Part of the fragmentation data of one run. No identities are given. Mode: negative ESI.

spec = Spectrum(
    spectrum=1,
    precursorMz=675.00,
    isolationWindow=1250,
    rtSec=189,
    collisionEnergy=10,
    mz=[78.96,96.97,99.93,112.99,116.93,118.94,128.04,130.97,134.05,136.94,138.95,140.95,146.97,147.90,174.96,178.91,184.96,196.92,198.92,207.86,214.93,216.93,225.88,237.10,243.89,274.90,281.12,290.83,292.82,303.86,304.92,309.83,558.92,559.92,580.90,1184.12],
    y=[41.48,22.53,33.47,28.27,17.93,38.28,23.02,53.91,38.94,46.97,55.37,16.56,38.70,31.40,83.79,28.32,18.08,26.90,30.08,35.50,22.94,41.04,49.73,15.33,57.81,24.49,20.51,16.59,77.88,21.64,20.92,29.54,100.00,16.33,15.17,17.27]
)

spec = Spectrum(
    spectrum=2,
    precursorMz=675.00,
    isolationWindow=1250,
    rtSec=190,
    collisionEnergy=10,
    mz=[78.96,96.97,99.93,112.99,116.93,118.94,122.04,128.04,130.09,130.97,134.05,135.04,136.94,136.95,138.95,146.97,147.90,164.04,174.96,178.91,179.06,196.92,198.92,207.86,214.93,216.93,225.88,243.89,274.90,281.12,292.82,303.85,304.92,309.83,343.09,558.91],
    y=[26.03,12.74,23.74,18.54,12.30,21.77,19.95,26.95,23.97,28.27,23.66,12.08,12.56,18.73,33.20,22.16,17.15,47.41,51.07,16.14,100.00,17.90,21.09,21.77,11.99,24.28,25.27,35.21,13.78,48.36,52.20,12.38,13.87,17.66,15.10,58.25]
)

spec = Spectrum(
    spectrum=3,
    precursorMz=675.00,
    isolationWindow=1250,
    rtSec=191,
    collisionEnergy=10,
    mz=[94.05,122.04,135.01,135.04,164.04,165.04,174.96,179.06,180.07,281.12,292.82,381.11,558.92],
    y=[4.86,21.20,7.37,9.42,49.71,4.62,4.26,100.00,11.05,5.03,4.51,6.10,5.24]
)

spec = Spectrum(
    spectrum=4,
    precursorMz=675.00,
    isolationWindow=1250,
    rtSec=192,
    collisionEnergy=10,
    mz=[94.05,122.04,135.01,135.04,164.04,165.04,179.06,180.07,381.11],
    y=[4.32,18.49,6.00,7.80,45.56,4.03,100.00,9.74,8.06]
)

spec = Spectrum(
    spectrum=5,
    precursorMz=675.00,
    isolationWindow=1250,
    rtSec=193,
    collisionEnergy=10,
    mz=[94.05,122.04,135.01,135.04,164.04,179.06,180.07,381.12],
    y=[4.00,18.14,5.69,7.40,44.09,100.00,9.78,7.48]
)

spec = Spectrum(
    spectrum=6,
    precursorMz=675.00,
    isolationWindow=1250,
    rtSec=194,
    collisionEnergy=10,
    mz=[122.04,135.01,135.04,164.04,179.06,180.07,381.12,558.91],
    y=[18.23,5.92,7.29,43.70,100.00,9.72,5.89,4.13]
)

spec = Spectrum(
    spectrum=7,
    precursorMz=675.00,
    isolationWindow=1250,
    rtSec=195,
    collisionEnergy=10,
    mz=[78.97,99.93,118.94,122.04,130.97,135.01,135.04,136.95,138.95,146.97,164.04,174.96,179.06,180.07,198.92,207.87,216.93,225.88,243.89,292.82,558.91],
    y=[5.84,5.17,5.17,18.71,5.55,6.78,8.14,6.63,6.64,4.08,44.95,10.25,100.00,10.06,4.16,5.18,5.06,6.41,7.38,10.86,12.17]
)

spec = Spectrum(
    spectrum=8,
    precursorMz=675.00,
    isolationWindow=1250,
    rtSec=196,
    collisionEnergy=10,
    mz=[78.96,94.05,99.93,112.99,118.94,122.04,130.97,134.05,135.01,135.04,136.95,138.95,140.95,146.97,147.90,164.04,174.96,178.91,179.06,180.06,184.96,196.92,198.92,207.86,214.93,216.93,225.88,243.89,274.90,290.83,292.82,303.85,304.92,309.83,558.91,559.92],
    y=[14.05,5.10,11.02,9.55,11.13,18.96,15.73,11.43,5.76,8.83,15.44,17.37,6.79,11.22,10.10,48.44,26.76,8.38,100.00,8.63,5.93,9.44,11.05,12.55,7.19,11.72,16.80,18.36,6.22,5.32,27.61,6.37,7.33,8.79,29.96,5.88]
)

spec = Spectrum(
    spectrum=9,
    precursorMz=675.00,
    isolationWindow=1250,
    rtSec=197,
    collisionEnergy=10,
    mz=[78.96,96.97,99.93,112.99,118.94,122.04,130.97,134.05,136.95,138.95,140.94,146.97,147.90,149.91,164.04,174.96,178.91,179.06,180.07,184.96,196.92,198.92,207.86,214.93,216.93,225.88,237.10,243.89,274.90,290.83,292.82,303.86,304.92,309.83,558.92,559.92],
    y=[23.83,10.06,20.69,16.19,21.94,18.98,24.52,21.96,23.17,29.98,9.48,22.00,19.45,9.55,44.78,47.31,15.70,100.00,10.21,9.87,16.14,19.45,21.30,12.68,18.58,25.78,9.64,33.30,12.60,9.14,49.80,12.01,13.79,14.31,49.54,8.95]
)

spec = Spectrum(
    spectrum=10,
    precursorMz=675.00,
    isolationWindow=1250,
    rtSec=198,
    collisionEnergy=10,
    mz=[78.96,86.98,96.97,99.93,102.96,112.99,116.93,118.94,122.04,130.97,134.05,136.95,138.95,140.95,146.97,147.90,164.04,174.96,178.91,179.06,184.96,196.92,198.92,207.87,214.93,216.93,225.88,237.10,243.89,274.90,290.83,292.82,303.86,304.92,309.83,558.91],
    y=[37.55,13.87,20.73,31.84,15.78,25.56,17.22,34.42,18.84,45.70,36.82,43.14,53.12,16.31,38.11,27.71,48.07,73.00,21.62,100.00,15.88,24.60,29.81,33.18,17.54,34.52,45.92,13.84,50.34,18.55,15.45,73.29,19.73,20.68,23.35,79.59]
)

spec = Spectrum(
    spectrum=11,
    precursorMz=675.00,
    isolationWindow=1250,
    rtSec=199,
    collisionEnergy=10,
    mz=[78.96,96.97,99.93,112.99,116.93,118.94,122.04,129.06,130.97,134.05,136.95,138.95,140.95,146.97,147.90,149.91,164.04,174.96,178.91,179.06,184.95,196.92,198.92,207.87,214.93,216.93,225.87,243.89,274.90,290.83,292.82,303.85,304.92,309.83,558.91,580.89],
    y=[46.51,17.83,47.63,29.64,18.77,43.38,17.60,15.37,52.10,39.21,53.12,58.35,18.33,42.43,36.16,18.62,40.11,92.14,32.89,85.50,21.15,29.54,31.45,42.14,25.32,43.55,50.49,69.58,23.44,16.97,96.39,22.03,23.72,28.44,100.00,16.05]
)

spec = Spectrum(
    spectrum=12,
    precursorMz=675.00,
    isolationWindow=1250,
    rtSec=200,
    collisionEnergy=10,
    mz=[78.96,96.97,99.93,102.96,112.99,116.93,118.94,130.97,134.05,136.95,138.95,140.95,146.97,147.90,164.04,174.96,178.91,179.06,184.95,196.92,198.92,207.86,214.93,216.93,225.87,226.88,237.10,243.89,274.90,290.83,292.82,303.85,304.92,309.83,558.91,580.90],
    y=[43.73,21.02,35.01,15.56,31.32,17.54,38.31,53.03,33.98,48.68,54.64,18.03,39.70,34.11,29.05,81.15,30.40,67.63,20.87,31.35,34.57,39.33,23.78,36.08,47.49,15.22,17.38,60.35,23.39,17.74,80.52,18.99,23.79,25.32,100.00,15.75]
)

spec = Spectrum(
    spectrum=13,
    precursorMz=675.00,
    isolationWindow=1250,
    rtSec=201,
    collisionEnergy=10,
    mz=[78.96,86.98,96.97,99.93,112.99,116.93,118.94,128.04,130.09,130.97,134.05,136.95,138.95,140.95,146.97,147.90,164.04,174.96,178.91,179.06,184.96,196.92,198.92,207.86,214.93,216.93,225.88,243.89,274.90,281.12,290.83,292.82,303.85,304.92,309.82,558.92],
    y=[49.12,19.19,20.83,44.51,34.89,20.61,43.92,31.91,22.16,55.13,41.02,50.15,60.60,23.03,43.68,41.80,29.25,82.91,32.37,58.06,19.51,35.91,37.18,43.80,27.49,42.80,57.18,71.24,22.23,49.49,19.35,90.38,25.10,26.10,26.73,100.00]
)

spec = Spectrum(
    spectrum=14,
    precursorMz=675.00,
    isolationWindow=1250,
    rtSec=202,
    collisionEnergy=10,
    mz=[78.96,96.97,99.93,112.99,118.94,128.04,130.09,130.97,134.05,136.95,138.95,140.95,146.97,147.90,164.04,174.96,178.91,179.06,184.96,196.92,198.92,207.86,214.93,216.93,225.88,243.89,263.11,274.90,281.12,290.83,292.82,303.85,304.92,309.83,343.09,558.92],
    y=[27.03,17.02,30.20,25.17,27.56,47.88,40.23,41.75,27.20,32.98,39.79,16.32,29.71,23.19,17.04,62.16,24.29,34.99,14.88,20.94,24.78,28.96,20.31,30.79,40.65,47.46,17.65,17.40,100.00,14.99,64.84,17.03,16.49,19.64,31.81,73.39]
)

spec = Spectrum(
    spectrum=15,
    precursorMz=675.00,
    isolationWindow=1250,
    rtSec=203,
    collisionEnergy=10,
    mz=[78.96,96.97,99.93,112.99,116.93,118.94,128.04,130.09,130.97,134.05,136.95,138.95,146.97,147.90,164.04,174.96,178.91,179.06,184.96,196.92,198.92,207.86,214.93,216.93,225.87,243.89,263.11,274.90,281.12,290.83,292.82,303.85,304.92,309.82,343.09,558.92],
    y=[37.77,19.60,31.88,27.76,17.43,32.23,57.42,46.51,48.56,29.61,43.90,50.15,28.78,27.86,16.72,73.19,24.26,36.06,15.81,27.98,29.22,31.35,20.90,34.33,41.70,54.10,19.18,20.21,100.00,15.73,73.00,16.25,18.62,23.67,34.67,85.79]
)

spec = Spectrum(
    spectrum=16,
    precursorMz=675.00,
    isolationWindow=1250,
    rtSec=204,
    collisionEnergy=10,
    mz=[78.96,96.97,99.93,102.96,112.99,116.93,118.94,128.04,130.09,130.97,134.05,136.94,138.95,140.94,146.97,147.90,174.96,178.91,179.06,184.96,196.92,198.92,207.86,214.93,216.93,225.88,243.89,274.90,281.12,290.83,292.82,303.86,304.92,309.83,343.09,558.92],
    y=[44.17,20.94,46.85,21.29,36.82,20.36,41.70,39.79,28.39,55.71,41.38,56.25,64.36,19.42,39.79,32.67,93.26,32.23,31.13,22.34,31.79,39.77,47.97,26.66,38.82,59.47,64.21,24.06,59.03,21.04,92.58,22.08,24.13,24.33,23.39,100.00]
)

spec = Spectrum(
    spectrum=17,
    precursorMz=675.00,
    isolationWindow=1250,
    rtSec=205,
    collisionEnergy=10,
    mz=[78.96,96.97,99.93,112.99,116.93,118.94,128.04,130.97,134.05,136.95,138.95,140.95,146.97,147.90,149.91,174.96,178.91,179.06,184.96,196.92,198.92,207.86,214.93,216.93,225.88,237.10,243.89,274.90,281.12,290.83,292.82,303.85,304.92,309.83,558.92,580.90],
    y=[41.60,19.81,46.12,34.13,18.52,43.55,15.58,57.08,33.96,52.73,58.25,23.01,41.94,36.01,19.01,97.31,30.18,29.57,22.42,32.91,36.74,42.19,23.80,43.19,51.95,17.91,65.48,23.18,18.08,16.52,88.38,18.63,25.98,29.35,100.00,16.21]
)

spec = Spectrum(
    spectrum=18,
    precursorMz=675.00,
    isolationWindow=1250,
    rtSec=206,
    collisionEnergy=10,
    mz=[78.96,96.97,99.93,102.96,112.99,116.93,118.94,130.97,134.05,136.95,138.95,140.95,146.97,147.90,149.91,174.96,178.91,179.06,184.96,196.92,198.92,207.87,214.93,216.93,225.88,237.10,243.89,274.90,290.83,292.82,303.85,304.92,309.83,558.92,559.92,746.31],
    y=[37.40,20.17,40.77,18.30,33.33,21.26,42.09,57.81,41.80,51.81,59.77,18.58,42.50,34.06,14.84,89.01,26.25,26.73,19.59,29.42,33.96,40.21,23.02,41.87,53.27,16.16,67.48,24.56,17.86,90.33,22.13,26.86,25.90,100.00,16.36,20.42]
)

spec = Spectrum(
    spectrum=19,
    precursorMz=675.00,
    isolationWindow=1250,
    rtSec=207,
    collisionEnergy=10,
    mz=[78.96,96.97,99.93,112.99,116.93,118.94,130.97,134.05,136.95,138.95,140.95,146.97,147.90,149.91,156.96,174.96,178.91,179.06,184.96,196.92,198.92,207.87,214.93,216.93,225.87,227.88,243.89,274.90,290.83,292.82,303.85,304.92,309.82,558.92,746.30,747.31],
    y=[36.04,17.03,41.14,35.94,17.64,36.74,53.66,36.25,49.17,51.46,21.89,36.47,30.86,17.96,15.41,78.12,30.49,20.65,18.68,28.08,30.86,34.38,22.33,35.84,50.44,17.36,57.18,19.37,18.38,75.68,18.74,25.51,23.41,100.00,54.05,18.23]
)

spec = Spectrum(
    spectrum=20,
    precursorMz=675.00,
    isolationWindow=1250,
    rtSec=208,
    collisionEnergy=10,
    mz=[78.96,96.97,99.93,102.96,112.99,116.93,118.94,130.97,134.05,136.95,138.95,140.95,146.97,147.90,174.96,178.91,179.06,184.96,196.92,198.92,207.86,214.93,216.93,225.88,227.88,237.10,243.89,274.90,290.83,292.82,303.85,304.92,309.82,558.91,746.30,747.31],
    y=[45.63,27.66,44.14,19.93,35.82,22.63,45.51,59.62,51.07,51.46,65.33,24.71,41.53,31.54,95.70,32.74,22.47,21.75,29.88,37.92,40.11,27.37,42.29,53.61,18.86,17.93,74.37,24.32,19.67,84.62,21.85,29.39,27.00,100.00,55.57,21.57]
)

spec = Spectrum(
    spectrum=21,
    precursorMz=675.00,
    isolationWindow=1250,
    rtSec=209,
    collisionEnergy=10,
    mz=[78.96,96.97,99.93,112.99,116.93,118.94,130.97,134.05,136.95,138.95,140.95,146.97,147.90,148.05,149.91,174.96,178.91,179.06,184.96,190.06,196.92,198.92,207.87,214.93,216.93,225.88,243.89,274.01,274.90,292.82,303.85,304.92,309.82,361.12,558.91,746.30],
    y=[46.22,32.32,46.48,33.06,24.05,47.66,61.91,53.66,52.54,63.18,20.72,43.75,37.23,18.40,19.21,96.04,35.67,20.76,23.30,56.30,32.52,37.87,47.73,24.77,44.26,54.79,71.14,22.47,25.34,86.57,22.47,27.64,28.00,36.99,100.00,29.49]
)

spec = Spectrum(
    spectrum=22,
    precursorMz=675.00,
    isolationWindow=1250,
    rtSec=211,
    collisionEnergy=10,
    mz=[78.96,96.97,99.93,112.99,116.93,118.94,130.97,134.05,136.95,138.95,140.95,142.06,146.97,147.90,148.05,149.91,174.96,178.91,184.96,190.06,196.92,198.92,207.87,214.93,216.93,225.88,243.89,258.05,274.01,274.90,292.82,303.85,304.92,309.82,361.13,558.91],
    y=[44.04,29.08,47.71,36.13,24.89,44.70,53.81,41.02,57.28,64.01,22.91,24.00,45.53,36.40,26.95,22.31,96.19,29.98,24.80,94.29,34.42,36.25,41.33,24.78,44.68,55.37,71.78,27.37,27.42,25.85,98.05,23.43,32.01,29.05,44.92,100.00]
)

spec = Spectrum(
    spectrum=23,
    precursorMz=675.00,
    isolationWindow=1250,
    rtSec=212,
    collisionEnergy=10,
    mz=[78.96,96.97,99.93,112.99,116.93,118.94,120.95,128.04,130.97,134.05,136.95,138.95,146.97,147.90,148.05,174.96,178.91,179.06,184.96,190.06,196.92,198.92,207.87,214.93,216.93,225.88,243.89,274.90,292.82,303.85,304.92,309.83,361.13,558.92,719.79,720.29],
    y=[40.72,22.94,45.92,34.50,19.37,44.24,17.79,21.08,54.39,37.28,50.78,58.50,41.70,35.96,18.19,94.04,33.69,17.32,19.07,60.21,29.86,34.74,41.06,25.27,39.26,56.30,69.38,27.17,81.88,19.26,28.08,27.25,32.40,100.00,24.94,21.56]
)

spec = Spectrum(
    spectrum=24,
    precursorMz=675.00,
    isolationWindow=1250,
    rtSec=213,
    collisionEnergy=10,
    mz=[78.96,86.98,96.97,99.93,112.99,116.93,118.94,130.97,134.05,136.94,136.95,138.95,140.95,146.97,147.90,174.96,178.91,179.06,184.96,190.06,196.92,198.92,207.86,214.93,216.93,225.88,237.10,243.89,274.90,292.82,303.85,304.92,309.82,440.14,558.91,719.79],
    y=[41.36,16.71,24.27,48.00,37.67,18.97,44.60,54.79,35.67,23.33,30.13,61.08,21.11,43.82,33.74,91.36,30.83,16.86,21.73,20.84,30.22,38.89,40.62,25.56,45.61,57.91,17.61,66.55,22.11,86.28,22.20,26.56,27.27,16.97,100.00,18.30]
)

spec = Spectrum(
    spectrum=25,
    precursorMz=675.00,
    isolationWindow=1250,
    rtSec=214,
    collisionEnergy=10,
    mz=[78.96,86.98,96.97,99.93,102.96,112.99,116.93,118.94,130.97,134.05,136.95,138.95,140.94,146.97,147.90,174.96,178.91,184.96,196.92,198.92,207.86,214.93,216.93,225.88,227.88,237.10,243.89,274.90,290.83,292.82,303.85,304.92,309.83,440.14,558.92,559.92],
    y=[43.43,17.72,20.45,42.77,18.48,37.08,22.42,46.04,53.27,36.69,50.10,57.67,17.88,41.24,33.94,89.55,31.27,21.41,31.79,38.26,37.13,22.69,42.75,52.29,16.50,17.80,71.58,21.73,19.92,87.35,22.50,28.69,32.08,25.22,100.00,16.06]
)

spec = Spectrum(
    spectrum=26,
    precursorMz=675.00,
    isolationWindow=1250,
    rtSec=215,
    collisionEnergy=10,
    mz=[78.96,96.97,99.93,102.96,112.99,116.93,118.94,130.97,134.05,136.94,136.95,138.95,140.95,146.97,147.90,148.90,149.91,156.96,174.96,178.91,184.96,196.92,198.92,207.87,214.93,216.93,225.88,243.89,274.90,290.83,292.82,303.86,304.92,309.82,558.91,559.92],
    y=[46.07,23.08,52.98,17.36,39.40,24.19,46.88,62.84,36.13,33.35,25.66,71.53,21.13,47.46,38.45,18.25,17.88,18.10,97.95,32.84,21.45,35.03,36.43,50.10,28.47,40.89,56.45,74.02,29.32,19.56,90.62,20.90,23.96,24.39,100.00,17.96]
)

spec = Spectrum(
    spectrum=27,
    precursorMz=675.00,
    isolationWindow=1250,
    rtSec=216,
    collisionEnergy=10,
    mz=[78.97,86.98,96.96,99.93,102.96,112.99,116.93,118.94,130.97,134.05,136.95,138.95,140.95,146.97,147.90,148.90,149.91,174.96,178.91,184.96,196.92,198.92,207.86,214.93,216.93,225.88,237.10,243.89,274.90,290.83,292.82,303.85,304.92,309.82,558.92,559.92],
    y=[46.14,16.09,17.18,47.24,15.87,34.35,25.12,44.78,64.16,39.09,54.54,57.32,18.97,42.90,38.40,15.53,15.27,93.75,29.79,21.52,30.13,35.74,39.75,18.98,44.24,51.12,20.56,62.21,21.31,18.40,84.28,23.63,21.81,23.32,100.00,15.60]
)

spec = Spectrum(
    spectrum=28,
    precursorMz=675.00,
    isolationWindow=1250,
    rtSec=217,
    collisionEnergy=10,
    mz=[78.96,86.98,96.97,99.93,112.99,116.93,118.94,130.97,134.05,136.94,136.95,138.95,140.95,146.97,147.90,149.91,174.96,178.91,184.96,196.92,198.92,207.87,214.93,216.93,225.88,227.88,237.10,243.89,274.90,290.83,292.82,292.92,303.85,304.92,309.82,558.92],
    y=[45.85,17.47,19.54,46.12,37.62,19.59,46.26,64.65,37.92,22.00,34.81,68.80,17.99,44.02,37.70,16.66,98.19,34.38,21.70,32.42,40.72,41.67,24.48,43.53,57.47,16.02,18.96,65.43,24.07,17.82,92.72,16.25,22.91,28.05,27.27,100.00]
)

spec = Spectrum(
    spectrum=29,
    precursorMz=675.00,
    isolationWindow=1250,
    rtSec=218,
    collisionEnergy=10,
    mz=[78.96,86.98,96.97,99.93,102.96,112.99,116.93,118.94,130.97,134.05,136.95,138.95,140.95,146.97,147.90,149.91,156.96,174.96,178.91,184.96,194.92,196.92,198.92,207.86,214.93,216.93,225.88,237.10,243.89,274.90,290.83,292.82,303.86,304.92,309.83,558.92],
    y=[40.65,17.16,24.76,46.73,19.27,40.72,24.52,48.51,62.06,40.65,55.76,63.33,19.65,44.02,37.43,17.61,16.94,98.54,34.20,20.70,19.69,35.72,39.89,45.26,25.20,41.70,57.32,19.09,66.89,29.10,18.63,87.45,26.83,27.47,27.49,100.00]
)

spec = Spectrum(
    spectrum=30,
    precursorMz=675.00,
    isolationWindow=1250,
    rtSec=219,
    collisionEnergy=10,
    mz=[78.96,86.98,96.97,99.93,102.96,112.99,116.93,118.94,130.97,134.05,136.95,138.95,140.95,146.97,147.90,149.91,156.96,174.96,178.91,184.96,196.92,198.92,207.86,214.93,216.93,225.88,227.89,237.10,243.89,274.90,292.82,303.85,304.92,309.82,558.92,580.90],
    y=[39.06,15.72,20.90,48.07,18.76,37.30,20.86,39.75,59.57,35.42,54.93,63.43,23.11,38.55,38.26,17.98,16.36,97.02,26.93,22.66,35.33,35.82,42.53,23.85,42.77,56.88,15.53,16.53,71.09,23.79,89.60,22.84,23.86,21.12,100.00,16.44]
)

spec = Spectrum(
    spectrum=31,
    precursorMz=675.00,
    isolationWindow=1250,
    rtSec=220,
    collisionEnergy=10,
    mz=[78.96,86.98,96.97,99.93,112.99,116.93,118.94,130.97,134.05,136.95,138.95,140.95,146.97,147.90,149.91,150.92,174.96,178.91,184.96,196.92,198.92,207.87,214.93,216.93,225.88,226.88,237.10,243.89,274.90,290.83,292.82,303.85,304.92,309.82,558.92,559.92],
    y=[40.41,17.86,26.17,43.26,36.87,24.07,45.83,63.13,35.28,54.20,65.58,19.53,48.97,35.94,21.18,17.07,100.00,31.62,21.56,34.67,32.28,41.53,29.08,44.85,53.27,19.31,17.29,65.97,22.13,19.03,78.71,26.51,29.20,25.34,96.73,17.76]
)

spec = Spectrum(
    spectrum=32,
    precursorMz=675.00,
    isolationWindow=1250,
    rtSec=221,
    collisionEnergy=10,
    mz=[78.96,86.98,96.97,99.93,112.99,116.93,118.94,130.97,134.05,136.95,138.95,140.95,146.97,147.90,149.91,150.92,156.96,174.96,178.91,184.95,196.92,198.92,207.86,214.93,216.93,225.88,226.88,243.89,274.90,290.83,292.82,303.85,304.92,309.83,558.91,580.90],
    y=[43.80,19.84,28.81,49.76,38.13,23.63,41.77,61.43,36.99,54.00,64.99,18.48,47.29,44.43,18.40,17.04,16.83,100.00,35.77,24.32,33.69,36.62,39.33,31.71,47.63,57.37,18.21,68.51,30.35,17.92,83.54,21.36,26.54,28.27,96.83,16.64]
)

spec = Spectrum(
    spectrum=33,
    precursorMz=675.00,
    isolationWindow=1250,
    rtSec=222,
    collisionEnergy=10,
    mz=[78.96,86.98,96.97,99.93,112.99,116.93,118.94,130.97,134.05,136.94,136.95,138.95,140.95,146.97,147.90,149.91,156.96,174.96,178.91,184.96,196.92,198.92,207.86,214.93,216.93,225.88,226.88,243.89,274.90,290.83,292.82,303.86,304.92,309.83,558.92,559.91],
    y=[42.09,17.64,24.16,48.73,42.90,22.77,46.07,66.89,42.43,24.07,36.08,59.23,26.10,42.70,37.38,19.64,17.27,98.34,34.55,25.63,31.57,37.94,44.07,26.44,47.44,53.76,20.78,69.34,26.05,19.36,82.42,22.64,28.88,31.45,100.00,17.70]
)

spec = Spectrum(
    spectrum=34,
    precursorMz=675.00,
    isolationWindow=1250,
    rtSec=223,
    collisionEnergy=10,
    mz=[78.96,86.98,96.96,99.93,112.99,116.93,118.94,130.97,134.05,136.95,138.95,140.95,146.97,147.90,149.91,156.96,157.02,174.96,178.91,184.96,196.92,198.92,207.87,214.93,216.93,225.88,237.10,243.89,274.90,290.83,292.82,303.85,304.92,309.82,558.91,559.92],
    y=[40.41,17.97,21.03,52.54,40.70,24.13,43.14,63.57,37.92,51.81,63.67,17.59,45.00,32.23,17.05,18.44,16.37,100.00,30.08,20.78,33.08,38.18,45.92,28.37,45.12,59.96,16.50,69.68,25.27,16.42,84.77,22.34,25.90,24.02,93.80,15.71]
)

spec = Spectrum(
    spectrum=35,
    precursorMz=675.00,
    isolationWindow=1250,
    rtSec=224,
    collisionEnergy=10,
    mz=[78.96,86.98,96.97,99.93,102.96,112.99,116.93,118.94,130.97,134.05,136.95,138.95,140.95,146.97,147.90,150.92,174.96,178.91,184.95,196.92,198.92,207.86,214.93,216.93,225.88,237.10,243.89,274.90,290.83,292.82,295.15,303.86,304.92,309.83,558.91,559.92],
    y=[32.47,15.56,24.08,47.49,15.62,35.64,23.16,40.38,48.41,36.23,45.36,61.08,21.69,45.75,34.16,15.81,100.00,27.59,21.02,35.47,34.35,41.60,28.93,43.36,46.34,17.42,64.79,23.75,17.07,82.71,17.79,23.95,27.10,19.86,91.11,15.26]
)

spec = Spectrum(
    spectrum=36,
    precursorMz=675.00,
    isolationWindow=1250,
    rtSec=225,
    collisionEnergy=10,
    mz=[78.96,86.98,96.97,99.93,112.99,116.93,118.94,130.97,134.05,136.94,138.95,140.95,146.97,147.90,148.90,149.91,174.96,178.91,184.95,196.92,198.92,207.86,214.93,216.93,225.88,226.88,237.10,243.89,274.90,290.83,292.82,295.15,303.85,304.92,309.83,558.91],
    y=[37.55,18.47,22.62,43.95,41.46,21.28,42.11,59.33,36.65,46.63,62.70,17.70,41.89,32.81,17.36,19.31,100.00,31.40,20.74,30.54,32.08,41.38,27.32,42.41,49.58,15.70,14.93,61.04,19.70,16.54,76.37,16.47,21.29,27.86,24.78,94.09]
)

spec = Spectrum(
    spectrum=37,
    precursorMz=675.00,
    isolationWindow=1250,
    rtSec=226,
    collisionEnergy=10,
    mz=[78.96,86.98,96.97,99.93,102.96,112.99,116.93,118.94,130.97,134.05,136.95,138.95,140.94,146.97,147.90,148.90,164.94,174.96,178.91,180.92,184.96,196.92,198.92,207.86,214.93,216.93,225.87,227.89,243.89,274.90,290.83,292.82,303.86,304.92,309.83,558.91],
    y=[37.60,18.43,21.89,52.39,20.46,44.02,22.46,45.63,62.16,36.79,52.34,64.75,19.26,46.61,37.87,16.97,18.18,100.00,31.76,17.52,20.83,32.13,37.28,40.58,24.82,43.16,59.42,16.59,67.24,23.33,18.87,83.45,23.50,26.86,26.00,99.22]
)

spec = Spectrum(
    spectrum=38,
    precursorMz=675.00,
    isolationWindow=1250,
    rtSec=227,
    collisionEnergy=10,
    mz=[78.96,96.97,99.93,102.96,112.99,116.93,118.94,130.97,134.05,136.95,138.95,140.95,146.97,147.90,148.91,149.91,156.96,174.96,178.91,184.96,196.92,198.92,207.86,214.93,216.93,225.87,226.88,227.88,237.10,243.89,274.90,292.82,303.85,304.92,309.82,558.91],
    y=[34.89,21.15,50.05,16.08,39.94,22.92,41.02,62.50,39.31,54.79,60.40,16.88,45.17,36.52,16.78,17.29,16.30,100.00,30.03,22.71,30.64,35.11,36.87,23.73,41.80,49.39,15.81,17.90,16.98,61.57,25.42,80.76,23.13,29.30,25.90,86.28]
)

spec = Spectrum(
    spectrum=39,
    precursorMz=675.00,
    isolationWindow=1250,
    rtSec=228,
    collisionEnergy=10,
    mz=[78.96,86.98,96.97,99.93,102.96,112.99,116.93,118.94,130.97,134.05,136.95,138.95,140.95,146.97,147.90,149.91,156.96,174.96,178.91,184.96,196.92,198.92,207.87,214.93,216.93,225.88,243.89,274.90,290.83,292.82,303.85,304.92,309.83,529.96,558.91,559.92],
    y=[39.67,16.60,19.57,43.80,18.19,39.48,24.60,45.29,59.13,35.84,58.15,59.67,18.41,43.43,35.08,19.86,14.73,100.00,31.59,21.55,31.91,39.14,40.58,26.44,44.82,55.18,66.06,26.90,16.75,80.47,23.69,30.54,25.59,14.94,86.77,16.22]
)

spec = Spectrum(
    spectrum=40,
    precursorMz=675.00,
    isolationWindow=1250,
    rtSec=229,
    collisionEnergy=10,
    mz=[78.96,96.97,99.93,102.96,112.99,116.93,118.94,130.97,134.05,136.95,138.95,140.95,146.97,147.90,148.90,164.94,174.96,178.91,180.92,184.95,196.92,198.92,207.87,214.93,216.93,225.88,226.88,227.89,237.10,243.89,274.90,292.82,303.86,304.92,309.83,558.92],
    y=[38.55,21.25,56.40,18.07,42.02,22.83,47.56,64.01,42.80,49.10,61.57,21.56,46.92,36.91,18.66,17.93,100.00,38.09,17.05,24.69,33.76,37.89,47.66,25.02,42.36,58.59,16.82,17.13,17.55,69.38,25.98,89.84,24.99,29.05,28.37,94.73]
)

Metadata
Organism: Homo sapiens
MS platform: Waters Xevo-G2-S
Clinical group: healthy donor
Extract: 80% methanol
Material: T cells
Genotype: untransduced (no CAR)
Medium: TexMACS with IL-7, IL-15 and 3% human serum
Run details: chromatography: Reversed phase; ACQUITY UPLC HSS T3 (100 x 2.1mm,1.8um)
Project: Metabolomic analysis of CAR T-cells and untransduced T-cells from healthy donor
